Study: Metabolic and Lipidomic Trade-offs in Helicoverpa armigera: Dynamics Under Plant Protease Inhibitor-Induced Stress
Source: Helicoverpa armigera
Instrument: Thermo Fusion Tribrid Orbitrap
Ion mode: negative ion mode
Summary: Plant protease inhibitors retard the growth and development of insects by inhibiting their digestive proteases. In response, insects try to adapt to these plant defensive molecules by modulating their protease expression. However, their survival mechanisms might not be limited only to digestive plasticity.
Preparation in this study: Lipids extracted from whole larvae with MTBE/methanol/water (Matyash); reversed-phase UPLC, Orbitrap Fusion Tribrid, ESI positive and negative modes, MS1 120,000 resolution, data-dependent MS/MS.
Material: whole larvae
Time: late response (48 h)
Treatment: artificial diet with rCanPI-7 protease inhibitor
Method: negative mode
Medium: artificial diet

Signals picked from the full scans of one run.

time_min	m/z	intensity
1.53	275.169	7.8e4
1.53	413.255	6.7e4
1.53	494.289	5.2e4
1.53	403.226	4.1e4
1.53	386.291	3.3e4
1.53	316.948	3.2e4
1.53	248.961	2.6e4
1.53	378.919	2.4e4
1.53	516.235	2.3e4
1.53	317.212	1.8e4
1.53	469.318	1.8e4
1.53	517.305	1.6e4
1.53	400.910	1.5e4
1.53	310.932	1.3e4
1.53	394.892	1.3e4
1.53	604.288	1.3e4
1.53	446.906	1.3e4
1.53	636.317	1.2e4
1.53	367.249	1.2e4
1.53	462.880	1.1e4
1.53	242.944	1.0e4
1.53	430.245	9.7e3
1.56	493.290	7.8e4
1.56	561.277	2.7e4
1.56	323.169	2.0e4
1.56	268.779	1.8e4
1.56	275.202	1.3e4
1.56	432.261	1.2e4
1.56	448.255	1.1e4
1.59	731.265	9.9e4
1.59	256.192	8.5e4
1.59	799.253	5.0e4
1.59	747.239	2.9e4
1.59	725.248	2.2e4
1.59	653.249	1.9e4
1.62	595.264	9.8e4
1.62	1191.587	8.3e4
1.62	427.318	5.6e4
1.62	679.251	5.4e4
1.62	431.221	5.3e4
1.62	1138.549	4.5e4
1.62	544.269	3.2e4
1.62	907.467	1.9e4
1.62	537.330	1.5e4
1.62	352.250	1.1e4
1.65	269.213	9.8e4
1.65	585.286	5.2e4
1.65	1092.543	4.9e4
1.65	255.233	1.4e4
1.65	481.318	1.4e4
1.68	488.298	7.9e4
1.68	1112.608	7.5e4
1.68	737.480	6.6e4
1.68	461.280	6.1e4
1.68	900.575	6.0e4
1.68	481.257	5.1e4
1.68	525.227	3.8e4
1.68	625.415	3.0e4
1.68	639.449	2.7e4
1.68	646.278	2.6e4
1.68	595.328	2.6e4
1.68	461.313	1.9e4
1.68	445.237	1.8e4
1.68	557.274	1.7e4
1.68	595.336	1.6e4
1.68	520.224	1.5e4
1.68	680.308	1.4e4
1.68	438.263	1.3e4
1.68	714.266	1.3e4
1.68	1180.597	1.2e4
1.71	588.257	8.8e4
1.71	502.295	8.1e4
1.71	595.319	7.1e4
1.71	595.260	6.7e4
1.71	788.511	6.7e4
1.71	277.218	5.7e4
1.71	595.312	5.5e4
1.71	552.288	5.2e4
1.71	698.292	5.2e4
1.71	786.441	4.8e4
1.71	1063.529	3.8e4
1.71	1080.639	3.1e4
1.71	433.237	2.9e4
1.71	620.194	2.8e4
1.71	595.253	2.4e4
1.71	828.488	2.3e4
1.71	692.275	2.2e4
1.71	521.291	2.2e4
1.71	832.447	2.1e4
1.71	619.187	2.0e4
1.71	1085.510	1.9e4
1.71	365.245	1.6e4
1.71	812.547	1.4e4
1.71	1055.479	1.4e4
1.71	661.198	1.2e4
1.71	423.198	1.1e4
1.71	618.248	1.1e4
1.74	1017.523	1.0e5
1.74	353.201	7.9e4
1.74	645.306	7.8e4
1.74	1059.570	7.6e4
1.74	629.334	5.3e4
1.74	475.245	4.4e4
1.74	520.300	3.7e4
1.74	574.188	2.2e4
1.74	520.234	2.2e4
1.74	637.433	1.7e4
1.74	657.331	1.4e4
1.74	408.313	1.3e4
1.74	768.448	1.1e4
1.77	468.273	8.4e4
1.77	604.221	6.4e4
1.77	971.517	6.4e4
1.77	627.432	6.1e4
1.77	378.251	6.0e4
1.77	1039.505	5.1e4
1.77	474.290	5.0e4
1.77	565.259	3.9e4
1.77	717.454	3.6e4
1.77	576.296	3.3e4
1.77	1127.558	3.0e4
1.77	520.306	2.6e4
1.77	439.285	2.1e4
1.77	1033.494	1.9e4
1.77	832.573	1.5e4
1.77	627.215	1.4e4
1.77	471.213	1.3e4
1.77	1101.477	1.2e4
1.77	477.346	1.2e4
1.77	490.294	1.1e4
1.77	572.231	1.1e4
1.77	562.358	1.1e4
1.77	559.242	1.0e4
1.77	1195.545	1.0e4
1.77	523.811	9.4e3
1.77	516.765	9.3e3
1.80	880.549	9.8e4
1.80	424.248	7.7e4
1.80	631.518	5.8e4
1.80	505.202	4.0e4
1.80	721.540	3.0e4
1.80	282.208	3.0e4
1.80	474.302	2.5e4
1.80	400.271	2.3e4
1.80	583.290	2.0e4
1.80	520.315	1.8e4
1.80	922.596	1.6e4
1.80	641.448	1.5e4
1.80	673.213	1.0e4
1.80	948.537	9.7e3
1.80	688.183	9.5e3
1.83	441.254	7.7e4
1.83	671.524	5.0e4
1.83	397.227	4.2e4
1.83	761.546	3.3e4
1.83	926.555	3.2e4
1.83	667.438	3.1e4
1.83	1107.492	2.8e4
1.83	982.546	2.6e4
1.83	532.223	2.2e4
1.83	415.180	1.6e4
1.83	580.289	1.5e4
1.83	339.255	1.5e4
1.83	941.568	1.5e4
1.83	507.297	1.5e4
1.83	550.200	1.4e4
1.83	766.280	1.3e4
1.83	451.231	1.3e4
1.83	429.278	1.2e4
1.83	731.469	1.2e4
1.83	1123.466	1.2e4
1.83	902.531	1.1e4
1.83	312.972	1.1e4
1.83	609.439	1.1e4
1.83	1175.479	9.2e3
1.83	634.349	9.2e3
1.86	483.333	9.8e4
1.86	520.261	9.1e4
1.86	462.264	8.2e4
1.86	524.299	6.7e4
1.86	418.257	6.5e4
1.86	391.238	5.6e4
1.86	455.187	4.7e4
1.86	383.242	4.6e4
1.86	626.213	4.6e4
1.86	711.530	4.5e4
1.86	876.538	4.5e4
1.86	421.228	3.6e4
1.86	515.245	3.3e4
1.86	467.290	3.0e4
1.86	863.544	2.5e4
1.86	872.580	2.5e4
1.86	521.252	2.2e4
1.86	355.250	2.2e4
1.86	852.515	2.2e4
1.86	898.520	1.9e4
1.86	1028.551	1.8e4
1.86	270.208	1.8e4
1.86	541.251	1.5e4
1.86	572.242	1.4e4
1.86	681.454	1.3e4
1.86	534.355	1.2e4
1.86	842.533	1.1e4
1.86	510.330	1.1e4
1.86	635.418	9.9e3
1.86	618.237	9.3e3
1.89	678.226	7.8e4
1.89	473.268	4.0e4
1.89	500.185	1.9e4
1.89	920.501	1.6e4
1.89	436.247	1.2e4
1.89	485.280	1.1e4
1.89	988.490	1.0e4
1.92	575.261	5.4e4
1.92	417.287	5.2e4
1.92	491.236	4.2e4
1.92	672.210	3.7e4
1.92	431.245	2.5e4
1.92	493.258	1.9e4
1.92	355.272	1.6e4
1.92	407.257	1.6e4
1.92	762.188	1.3e4
1.92	485.218	1.1e4
1.92	439.222	1.0e4
1.92	440.239	1.0e4
1.92	590.312	9.8e3
1.92	413.219	9.4e3
1.95	393.276	9.7e4
1.95	433.281	7.1e4
1.95	746.214	4.1e4
1.95	694.201	2.4e4
1.95	967.582	2.3e4
1.95	600.209	2.1e4
1.95	740.197	1.9e4
1.95	397.271	1.7e4
1.95	814.201	1.6e4
1.95	643.249	1.6e4
1.98	391.286	9.3e4
1.98	437.291	8.9e4
1.98	402.242	5.4e4
1.98	405.242	5.0e4
1.98	621.305	4.3e4
1.98	271.228	4.1e4
1.98	666.061	4.0e4
1.98	435.248	3.2e4
1.98	906.537	2.3e4
1.98	1013.586	2.0e4
1.98	1035.569	1.6e4
1.98	532.269	1.4e4
1.98	808.185	1.2e4
1.98	503.237	1.0e4
1.98	459.273	9.8e3
1.98	922.532	9.4e3
2.01	341.270	5.4e4
2.01	674.291	4.7e4
2.01	378.151	3.4e4
2.01	548.300	3.0e4
2.01	519.320	2.4e4
2.01	478.294	2.3e4
2.01	528.287	2.2e4
2.01	788.546	2.2e4
2.01	742.279	2.0e4
2.01	295.236	1.9e4
2.01	622.442	1.8e4
2.01	890.542	1.7e4
2.01	860.469	1.5e4
2.01	668.198	1.4e4
2.01	622.277	1.3e4
2.01	792.482	1.2e4
2.04	638.332	5.3e4
2.04	591.464	4.1e4
2.04	395.154	3.9e4
2.04	331.205	3.3e4
2.04	549.284	2.2e4
2.04	364.250	1.6e4
2.04	425.186	1.5e4
2.04	607.459	1.4e4
2.04	627.301	1.3e4
2.04	613.446	1.1e4
2.04	333.202	1.1e4
2.04	270.779	1.1e4
2.04	610.337	1.1e4
2.04	347.200	1.0e4
2.07	431.203	6.1e4
2.07	440.151	5.3e4
2.07	379.211	4.6e4
2.07	515.290	3.9e4
2.07	639.277	3.3e4
2.07	586.239	2.4e4
2.07	341.233	2.0e4
2.07	309.171	1.8e4
2.07	349.070	1.8e4
2.07	394.891	1.7e4
2.07	499.191	1.6e4
2.07	379.190	1.5e4
2.07	447.198	1.4e4
2.07	576.305	1.0e4
2.07	447.177	9.8e3
2.07	567.178	9.8e3
2.07	493.174	9.7e3
2.09	394.146	4.1e4
2.09	621.438	3.9e4
2.09	393.138	2.8e4
2.09	406.236	2.8e4
2.09	387.115	2.1e4
2.09	546.284	1.8e4
2.09	417.253	1.6e4
2.09	381.263	1.6e4
2.09	467.338	1.4e4
2.09	654.227	1.3e4
2.09	329.189	1.3e4
2.09	416.292	1.1e4
2.09	589.448	1.1e4
2.09	325.173	1.0e4
2.09	465.237	1.0e4
2.09	653.227	1.0e4
2.09	260.874	9.6e3
2.09	439.235	9.5e3
2.12	393.172	8.1e4
2.12	517.251	5.6e4
2.12	316.948	4.2e4
2.12	314.234	3.5e4
2.12	529.281	3.4e4
2.12	619.423	3.1e4
2.12	248.961	3.0e4
2.12	438.135	3.0e4
2.12	585.239	2.6e4
2.12	384.935	2.6e4
2.12	452.923	2.2e4
2.12	378.919	2.1e4
2.12	310.931	2.0e4
2.12	445.260	1.8e4
2.12	707.468	1.6e4
2.12	446.906	1.6e4
2.12	242.944	1.5e4
2.12	424.156	1.4e4
2.12	533.226	1.2e4
2.12	609.325	1.2e4
2.12	507.325	1.2e4
2.12	888.527	1.1e4
2.12	468.897	1.1e4
2.12	601.213	9.6e3
2.12	332.922	9.3e3
2.15	588.332	2.9e4
2.15	438.263	2.4e4
2.24	1152.657	1.0e5
2.24	648.294	7.5e4
2.24	694.291	7.1e4
2.24	814.563	6.2e4
2.24	479.375	5.9e4
2.24	564.396	5.3e4
2.24	900.611	4.5e4
2.24	536.300	4.4e4
2.24	620.426	4.3e4
2.24	572.310	4.3e4
2.24	1039.604	4.2e4
2.24	500.279	4.0e4
2.24	616.304	3.6e4
2.24	476.172	3.5e4
2.24	844.520	3.5e4
2.24	1073.638	2.9e4
2.24	1057.650	2.8e4
2.24	325.178	2.6e4
2.24	970.601	2.6e4
2.24	678.311	2.5e4
2.24	1045.649	2.5e4
2.24	969.598	2.5e4
2.24	564.459	2.4e4
2.24	802.472	2.0e4
2.24	474.198	2.0e4
2.24	1114.623	1.9e4
2.24	1015.603	1.8e4
2.24	248.906	1.6e4
2.24	326.234	1.2e4
2.27	560.374	9.2e4
2.27	1116.640	8.9e4
2.27	476.233	4.9e4
2.27	608.357	3.8e4
2.27	613.340	2.3e4
2.27	476.207	1.9e4
2.27	599.324	1.5e4
2.27	248.903	1.5e4
2.27	710.263	1.4e4
2.27	951.550	1.3e4
2.30	1074.593	7.5e4
2.30	473.208	7.4e4
2.30	479.383	6.4e4
2.30	631.349	6.1e4
2.30	565.364	5.1e4
2.30	576.205	4.5e4
2.30	562.325	4.4e4
2.30	770.464	3.2e4
2.30	1083.735	3.1e4
2.30	594.344	3.0e4
2.30	473.220	2.8e4
2.30	993.598	2.7e4
2.30	832.549	2.3e4
2.30	1125.571	1.9e4
2.30	1075.635	1.2e4
2.30	747.399	1.2e4
